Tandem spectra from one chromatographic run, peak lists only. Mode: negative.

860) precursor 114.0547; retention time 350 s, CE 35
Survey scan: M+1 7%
66.0335 1
86.0234 1
112.0389 1
114.0547 100

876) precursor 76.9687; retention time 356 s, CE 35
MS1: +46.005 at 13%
59.9660 1
76.9687 100

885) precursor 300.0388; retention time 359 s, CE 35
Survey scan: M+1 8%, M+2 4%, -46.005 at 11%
96.9588 59
100.0390 4
138.9693 58
180.9801 16
198.9907 100
300.0388 75

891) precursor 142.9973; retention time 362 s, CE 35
62.0404 15
68.0109 18
71.0125 65
71.0488 21
74.0234 28
83.0122 23
83.0489 41
87.0077 20
88.0393 46
97.1317 23
101.0595 100
101.0705 34
103.0500 29
115.0021 38
118.0402 49

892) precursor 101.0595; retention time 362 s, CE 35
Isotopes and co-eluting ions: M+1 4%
57.0329 79
59.0125 100
72.8813 50
73.0280 77

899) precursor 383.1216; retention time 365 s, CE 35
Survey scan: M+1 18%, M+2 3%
97.0807 4
130.0701 4
163.0391 11
180.0654 100
202.0481 20
276.9319 19
280.9028 12
289.0881 4

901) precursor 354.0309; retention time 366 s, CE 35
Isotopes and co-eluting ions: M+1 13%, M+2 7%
55.9162 6
110.9427 7
119.0494 11
142.9989 10
154.9457 11
163.0390 24
172.9576 9
180.0653 100
222.7444 8
309.1890 8

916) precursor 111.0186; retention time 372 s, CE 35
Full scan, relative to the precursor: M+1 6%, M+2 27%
67.0176 3
69.0907 2
83.0125 23
111.0186 100

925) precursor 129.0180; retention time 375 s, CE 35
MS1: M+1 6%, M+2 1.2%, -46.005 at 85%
59.0125 26
60.0157 19
80.2060 20
84.3961 17
87.0437 100
99.7894 18

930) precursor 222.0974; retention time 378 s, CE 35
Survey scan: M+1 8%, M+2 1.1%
57.0332 6
59.0125 12
59.9839 11
60.9918 100
71.0124 6
73.0281 44
87.0073 7
101.0231 34
130.0494 9

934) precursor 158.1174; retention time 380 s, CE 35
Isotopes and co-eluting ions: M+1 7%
128.0704 1
158.1174 100

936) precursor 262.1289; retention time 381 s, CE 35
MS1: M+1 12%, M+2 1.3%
59.0124 11
71.0124 22
73.0281 7
83.0122 4
101.0230 100
146.0812 13

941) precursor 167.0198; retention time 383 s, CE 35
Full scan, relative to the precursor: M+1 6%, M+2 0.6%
69.0080 3
96.0190 7
124.0140 60
167.0199 100

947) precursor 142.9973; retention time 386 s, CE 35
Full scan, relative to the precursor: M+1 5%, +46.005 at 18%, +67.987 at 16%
59.0124 4
71.0125 100
71.0487 4
83.0124 4
83.0489 7
87.0074 28
99.0073 4
101.0595 10
112.9868 6
115.0024 61
118.0400 8

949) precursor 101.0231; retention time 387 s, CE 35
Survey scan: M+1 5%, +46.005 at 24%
59.0124 100
60.9789 26
70.4995 29
75.6306 32
78.3840 36
84.4387 33
97.1367 30

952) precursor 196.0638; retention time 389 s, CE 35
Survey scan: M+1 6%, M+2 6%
79.9559 13
152.0376 5
160.8410 100
196.0638 75

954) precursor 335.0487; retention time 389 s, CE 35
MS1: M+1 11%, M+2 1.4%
99.0074 5
124.0139 7
167.0199 100

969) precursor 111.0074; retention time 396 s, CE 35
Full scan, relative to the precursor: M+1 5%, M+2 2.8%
68.9943 100
69.0335 8
85.0282 24
94.9792 10

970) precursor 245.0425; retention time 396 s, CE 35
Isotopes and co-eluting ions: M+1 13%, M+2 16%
59.0126 8
78.9576 41
89.0230 10
101.0230 17
119.0336 19
152.9945 100
171.0052 51
245.0425 54

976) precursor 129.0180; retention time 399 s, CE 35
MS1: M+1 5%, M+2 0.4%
57.0332 33
58.9925 54
67.0175 100
68.9943 50
71.0125 19
83.0123 9
85.0281 29
85.0645 5
111.0074 7
111.0438 6
129.0182 18

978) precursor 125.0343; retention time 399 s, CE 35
81.0444 100
96.9917 16
125.0343 35

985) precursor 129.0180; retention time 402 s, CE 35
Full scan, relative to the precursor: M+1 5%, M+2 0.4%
67.0725 13
74.0237 23
85.0281 24
87.0438 100
87.0549 21

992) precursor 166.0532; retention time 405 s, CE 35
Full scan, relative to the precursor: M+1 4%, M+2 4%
79.9559 36
80.9638 3
166.0532 100

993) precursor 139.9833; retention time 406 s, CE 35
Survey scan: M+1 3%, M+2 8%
73.0281 27
76.0213 8
79.9560 5
95.9332 61
96.9409 3
112.0367 3
139.9832 100

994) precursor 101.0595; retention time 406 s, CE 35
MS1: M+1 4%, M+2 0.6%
56.9945 2
57.0333 2
60.9917 1
71.0124 3
73.0279 2
98.9928 2
101.0595 100

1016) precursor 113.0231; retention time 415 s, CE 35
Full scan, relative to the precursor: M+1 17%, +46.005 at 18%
59.0126 24
71.0125 100
71.0488 73
86.0313 31
87.0075 80
87.0349 22
97.0283 15

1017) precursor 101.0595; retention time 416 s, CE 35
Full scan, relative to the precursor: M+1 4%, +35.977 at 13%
50.4968 54
55.1279 50
59.0126 94
66.8659 56
71.4644 63
82.7817 64
85.6082 57
91.1845 100
96.1958 55

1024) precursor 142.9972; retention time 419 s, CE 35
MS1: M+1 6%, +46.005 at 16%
59.0125 8
71.0124 100
83.0124 6
83.0488 17
85.0091 5
87.0075 34
99.0443 7
101.0594 22
115.0023 64
118.0398 8

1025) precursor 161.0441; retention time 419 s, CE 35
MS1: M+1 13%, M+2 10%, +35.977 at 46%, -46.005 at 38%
50.9273 16
59.0123 17
96.9650 100
101.0233 32
103.0020 57
119.0488 35
126.0221 17
137.9193 18

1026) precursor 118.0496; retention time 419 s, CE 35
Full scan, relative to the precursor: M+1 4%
72.0077 100
74.0234 98
118.0496 40

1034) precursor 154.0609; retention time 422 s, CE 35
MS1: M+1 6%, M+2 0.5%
67.0288 3
72.0077 7
80.0366 3
81.0444 4
93.0444 36
108.0553 7
109.0393 3
110.0710 12
118.0398 2
136.0503 6
137.0343 36
154.0608 100

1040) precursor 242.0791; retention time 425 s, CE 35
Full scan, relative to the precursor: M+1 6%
78.9576 100
114.0550 9
136.9161 7
137.0958 6
152.9948 15
153.9983 14
155.1070 11
168.0419 49
169.0457 55
221.2731 7

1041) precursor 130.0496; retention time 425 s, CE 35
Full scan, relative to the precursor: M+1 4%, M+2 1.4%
67.0287 41
74.0232 50
76.0372 28
88.0389 85
90.0432 47
91.0287 100
105.0441 40

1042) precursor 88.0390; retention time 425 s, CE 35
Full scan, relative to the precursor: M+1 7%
88.0390 100

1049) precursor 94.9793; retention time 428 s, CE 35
76.9687 100
94.9793 59

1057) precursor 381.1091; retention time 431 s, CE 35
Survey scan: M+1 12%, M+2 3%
124.0061 100

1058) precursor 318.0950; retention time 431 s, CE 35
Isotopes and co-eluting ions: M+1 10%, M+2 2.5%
60.9918 27
78.9576 54
96.9682 6
122.9841 7
124.0061 6
124.9997 38
152.9945 27
171.0053 100
181.0260 7
182.0574 13
197.0211 30
226.0476 10

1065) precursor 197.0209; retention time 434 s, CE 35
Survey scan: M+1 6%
78.9577 44
122.9840 32
152.9946 100
197.0210 14

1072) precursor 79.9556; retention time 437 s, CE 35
79.9560 100

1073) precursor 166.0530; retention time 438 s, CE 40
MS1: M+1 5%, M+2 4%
79.9560 67
80.9638 5
166.0532 100

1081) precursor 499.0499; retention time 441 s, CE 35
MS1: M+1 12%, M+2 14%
124.0061 100

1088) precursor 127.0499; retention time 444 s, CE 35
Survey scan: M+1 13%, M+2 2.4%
57.0332 28
58.9926 100
62.9844 5
67.0175 75
68.9943 86
72.9917 7
83.0125 17
84.0351 8
85.0281 28
86.0501 7
111.0072 21
111.0456 25

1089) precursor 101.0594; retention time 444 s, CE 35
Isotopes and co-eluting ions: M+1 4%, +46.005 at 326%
50.8113 54
59.0123 100
65.1905 62
84.5357 83
97.2580 71

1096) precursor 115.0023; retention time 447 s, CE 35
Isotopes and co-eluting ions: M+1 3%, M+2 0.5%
59.0125 5
87.0074 100

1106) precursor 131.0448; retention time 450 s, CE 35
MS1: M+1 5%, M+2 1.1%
71.0124 30
115.0020 33
115.0401 49
116.0244 100

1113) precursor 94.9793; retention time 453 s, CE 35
76.9687 100
94.9793 60

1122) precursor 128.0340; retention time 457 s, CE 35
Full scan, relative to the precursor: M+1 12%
72.9916 2
79.9559 5
82.0286 3
86.0601 1
100.9868 2
110.9112 2
128.0340 100

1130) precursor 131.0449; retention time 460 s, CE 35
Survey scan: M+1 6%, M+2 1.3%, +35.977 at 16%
54.3047 67
55.6338 65
61.5027 63
61.8812 60
67.2054 77
75.6398 89
103.3170 81
115.0023 100
115.0412 98

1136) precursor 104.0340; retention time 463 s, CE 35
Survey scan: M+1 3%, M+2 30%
60.0076 4
72.0077 100
74.0233 100
104.0340 70

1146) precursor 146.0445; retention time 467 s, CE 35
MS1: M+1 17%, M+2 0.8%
102.0547 100
128.0340 54
146.0445 43

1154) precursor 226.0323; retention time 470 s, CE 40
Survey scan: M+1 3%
51.5007 58
60.3859 80
67.3013 69
91.1844 82
109.2696 64
112.3373 76
112.9864 100
140.1750 67

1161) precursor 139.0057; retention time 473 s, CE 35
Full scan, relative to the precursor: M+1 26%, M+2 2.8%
73.0281 62
78.9577 100
79.9560 7
113.9339 5

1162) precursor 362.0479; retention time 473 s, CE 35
116.0340 66
154.9650 37
171.0371 37
265.9906 100

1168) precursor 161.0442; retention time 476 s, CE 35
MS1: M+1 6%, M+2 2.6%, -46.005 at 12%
57.0332 19
58.0366 16
95.8618 15
96.9649 100
100.0474 21
101.0229 17
101.0503 60
103.0297 19
118.1021 18
119.0489 31
121.9426 19

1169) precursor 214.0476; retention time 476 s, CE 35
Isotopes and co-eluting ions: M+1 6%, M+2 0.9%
78.9577 70
140.0105 100
152.9946 22
214.0477 37

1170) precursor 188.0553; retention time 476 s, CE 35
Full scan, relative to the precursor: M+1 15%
58.0285 7
59.0126 30
100.0392 5
100.0755 34
102.0547 100
126.0549 10
128.0340 98
144.0653 38
146.0446 13
170.0449 20
188.0553 22

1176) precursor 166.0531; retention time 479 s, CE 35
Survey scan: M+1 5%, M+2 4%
79.9559 23
80.9638 18
81.9518 9
86.9685 8
98.0234 7
100.0390 100
137.0095 12
140.0315 13

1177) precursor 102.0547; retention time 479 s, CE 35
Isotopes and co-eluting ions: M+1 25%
102.0547 100

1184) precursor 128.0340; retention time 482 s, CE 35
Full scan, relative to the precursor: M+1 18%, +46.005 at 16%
63.0378 1
72.9921 1
82.0284 2
106.9774 1
128.0340 100

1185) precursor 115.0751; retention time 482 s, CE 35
59.0123 8
69.9680 4
71.0125 82
71.0489 20
72.0158 7
87.0074 43
115.0750 100

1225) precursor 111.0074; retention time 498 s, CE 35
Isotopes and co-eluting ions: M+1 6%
68.9943 100
69.0524 13
76.9687 13
85.0281 21
94.0800 10
94.9792 10
98.9910 10
106.8949 10

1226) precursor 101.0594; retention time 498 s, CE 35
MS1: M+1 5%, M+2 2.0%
57.0333 40
59.0124 100
68.9691 41

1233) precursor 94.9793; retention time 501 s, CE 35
76.9686 100
94.9792 54

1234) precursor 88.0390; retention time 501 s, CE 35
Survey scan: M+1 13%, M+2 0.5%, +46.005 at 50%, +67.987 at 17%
54.9337 1
56.0600 1
59.0123 1
60.9163 1
88.0390 100

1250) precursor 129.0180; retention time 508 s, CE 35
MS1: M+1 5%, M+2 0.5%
56.9915 10
64.9295 11
87.0438 100
113.0225 17

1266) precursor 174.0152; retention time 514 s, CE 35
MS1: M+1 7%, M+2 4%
71.0126 5
78.9576 100
87.0073 19
115.0022 6
156.9428 18

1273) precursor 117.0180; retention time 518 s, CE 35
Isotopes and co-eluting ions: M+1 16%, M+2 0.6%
73.0281 100
99.0074 8
117.0180 25

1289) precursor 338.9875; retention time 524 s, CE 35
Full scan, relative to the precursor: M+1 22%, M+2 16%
78.9576 15
96.9682 100
168.9888 10
171.0053 9

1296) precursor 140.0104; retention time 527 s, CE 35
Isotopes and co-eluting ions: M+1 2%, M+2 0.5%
78.9576 100
140.0104 8

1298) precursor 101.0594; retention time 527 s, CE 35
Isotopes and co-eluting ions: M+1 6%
57.0331 84
57.2632 41
59.0126 100

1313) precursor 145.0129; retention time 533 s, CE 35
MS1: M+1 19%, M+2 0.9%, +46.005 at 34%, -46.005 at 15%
57.0332 6
71.0125 6
73.0281 16
83.0487 6
101.0230 100
101.0594 10
101.0704 4
127.0497 6
145.0127 15

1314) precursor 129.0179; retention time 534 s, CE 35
54.0012 5
57.0331 14
58.9925 100
67.0176 39
68.9943 76
71.0124 8
72.9919 6
73.0282 6
83.0489 7
84.9056 6
85.0281 38
85.0644 7
129.0179 23

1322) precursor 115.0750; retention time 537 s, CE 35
59.0123 5
71.0125 47
71.0488 25
87.0072 6
115.0751 100

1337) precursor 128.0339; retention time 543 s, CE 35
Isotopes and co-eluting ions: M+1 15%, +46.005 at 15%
79.9558 19
82.0284 8
128.0339 100

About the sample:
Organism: Mus musculus
MS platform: Thermo Q Exactive Orbitrap
Preparation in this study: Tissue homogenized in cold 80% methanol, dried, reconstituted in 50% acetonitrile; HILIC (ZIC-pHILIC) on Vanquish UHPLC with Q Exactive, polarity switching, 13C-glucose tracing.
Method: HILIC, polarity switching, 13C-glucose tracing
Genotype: wild type
Material: placenta
This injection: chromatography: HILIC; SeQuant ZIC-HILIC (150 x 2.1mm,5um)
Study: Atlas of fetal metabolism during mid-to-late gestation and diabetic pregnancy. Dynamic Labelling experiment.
